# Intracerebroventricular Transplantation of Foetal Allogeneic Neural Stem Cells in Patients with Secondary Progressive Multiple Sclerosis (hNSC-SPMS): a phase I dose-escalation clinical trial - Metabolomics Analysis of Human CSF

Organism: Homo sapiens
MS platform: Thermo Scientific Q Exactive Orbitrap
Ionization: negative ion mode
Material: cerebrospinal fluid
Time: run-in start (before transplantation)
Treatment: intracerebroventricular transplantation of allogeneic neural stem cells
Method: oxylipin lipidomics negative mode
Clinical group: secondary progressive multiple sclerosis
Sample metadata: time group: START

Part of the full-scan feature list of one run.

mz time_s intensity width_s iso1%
313.6566 353 2.2e4 2 -
283.2643 353 1.7e5 2 -
779.1162 353 1.7e5 3 59
115.0136 353 2.4e4 4 -
242.1041 353 2.3e4 2 -
719.1497 353 1.6e5 4 60
753.1957 353 6.4e4 2 59
171.0303 353 4.2e4 6 -
156.0193 353 2.3e4 2 -
224.0313 354 1.3e5 3 -
752.1944 354 7.4e4 3 -
773.2070 354 4.6e4 3 78
766.2094 354 3.4e4 2 -
203.0568 354 2.4e4 5 -
417.0716 354 2.3e4 2 -
655.0872 354 1.1e5 5 35
769.1894 354 3.6e4 1 -
229.0728 354 2.8e4 4 -
148.0141 354 2.7e4 4 -
748.1364 354 3.1e5 5 37
654.0867 354 1.5e5 6 -
767.2087 354 4.0e4 3 -
567.0886 355 2.3e5 3 48
667.1420 355 9.2e4 3 68
563.1294 355 5.1e4 2 53
727.1090 355 3.8e4 6 -
728.1092 355 3.0e4 1 -
273.1358 355 2.3e4 4 -
579.1615 355 2.1e4 2 -
182.0352 355 2.5e4 9 -
133.0760 355 2.5e4 2 -
449.3125 356 3.6e4 6 -
176.0709 356 2.1e4 6 -
218.1295 356 2.0e4 3 -
156.0194 357 2.7e4 3 -
220.0724 357 2.4e4 3 -
205.0612 357 2.3e4 7 -
115.9195 357 3.4e4 17 -
767.5325 357 3.1e4 2 -
563.4683 358 4.9e4 2 -
497.0928 358 3.5e4 43 -
491.3595 358 5.6e4 5 -
781.5478 359 5.2e4 3 -
214.1083 359 2.1e4 8 -
113.0231 359 2.1e4 5 -
175.0697 359 2.1e4 6 -
795.5636 359 4.5e4 3 -
473.4001 359 3.1e4 2 -
228.1139 359 2.2e4 5 -
769.5480 360 3.8e4 2 -
170.1177 360 2.9e4 28 -
235.1449 360 2.0e4 3 -
212.1035 360 2.1e4 4 -
159.0403 360 4.4e4 17 -
256.1302 360 2.6e4 5 -
225.1604 360 2.3e4 4 -
213.1240 360 2.3e4 2 -
112.0755 361 2.5e4 4 -
257.1044 361 2.2e4 9 -
263.1515 362 2.6e4 13 -
248.1040 362 2.0e4 5 -
223.1197 362 3.7e4 24 -
156.0194 362 2.5e4 7 -
226.1194 362 2.3e4 17 -
174.0411 362 2.2e4 4 -
225.0073 362 2.2e4 4 -
211.0728 363 2.1e4 5 -
154.0275 365 2.4e4 7 -
224.0934 365 2.1e4 10 -
254.1046 365 2.1e4 6 -
196.0511 365 2.5e4 3 -
231.1135 365 2.1e4 2 -
618.4777 365 5.5e4 4 58
229.0728 365 2.4e4 5 -
134.0110 366 2.9e4 21 -
194.0465 366 2.3e4 12 -
187.0506 366 2.5e4 20 -
166.0693 367 2.1e4 3 -
186.0415 367 2.2e4 5 -
220.0724 367 2.7e4 23 -
224.1287 368 2.9e4 17 -
265.1558 368 2.8e4 12 -
190.0865 368 2.1e4 2 -
114.0741 368 2.0e4 2 -
159.0402 368 3.1e4 6 -
272.1506 368 2.3e4 13 -
248.1040 368 2.2e4 7 -
176.0710 368 2.8e4 15 -
126.0185 368 2.7e4 15 -
253.1195 368 2.6e4 15 -
143.0815 368 2.0e4 2 -
202.0729 369 2.2e4 4 -
228.0775 369 2.4e4 5 -
258.1248 369 2.0e4 3 -
212.1034 370 2.0e4 4 -
122.0110 370 2.1e4 9 -
185.0713 370 2.5e4 14 -
257.1044 370 2.3e4 5 -
191.0568 370 2.3e4 12 -
224.1036 371 2.6e4 25 -
